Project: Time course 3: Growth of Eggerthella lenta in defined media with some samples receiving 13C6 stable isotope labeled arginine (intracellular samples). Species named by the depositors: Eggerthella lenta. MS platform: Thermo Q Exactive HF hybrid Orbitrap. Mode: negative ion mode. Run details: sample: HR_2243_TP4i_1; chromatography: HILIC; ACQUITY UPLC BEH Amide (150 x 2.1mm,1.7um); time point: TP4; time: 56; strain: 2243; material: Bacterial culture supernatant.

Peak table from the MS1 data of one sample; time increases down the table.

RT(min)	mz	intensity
8.67	163.897	8.3e4
8.67	215.877	5.9e4
8.67	258.916	3.8e4
8.67	131.046	3.4e4
8.67	214.880	2.8e4
8.67	165.894	2.7e4
8.67	192.900	2.5e4
8.67	285.909	1.7e4
8.67	136.863	1.6e4
8.67	162.839	1.5e4
8.67	178.051	1.4e4
8.68	204.932	2.2e4
8.68	249.922	2.0e4
8.68	114.020	1.4e4
8.69	89.025	2.0e5
8.69	231.024	1.9e5
8.69	214.033	1.2e5
8.69	266.005	1.1e5
8.69	390.871	6.5e4
8.69	215.037	6.2e4
8.69	168.028	5.6e4
8.69	285.964	5.0e4
8.69	189.940	4.7e4
8.69	143.952	4.1e4
8.69	142.944	3.9e4
8.69	391.872	3.0e4
8.69	354.962	2.4e4
8.69	161.046	2.0e4
8.69	61.990	1.4e4
8.70	347.019	2.0e5
8.70	348.022	1.8e5
8.70	188.942	1.6e5
8.70	337.063	1.6e5
8.70	338.067	1.6e5
8.70	148.050	1.3e5
8.70	151.063	1.3e5
8.70	186.934	1.0e5
8.70	185.947	8.6e4
8.70	244.023	8.5e4
8.70	346.011	8.1e4
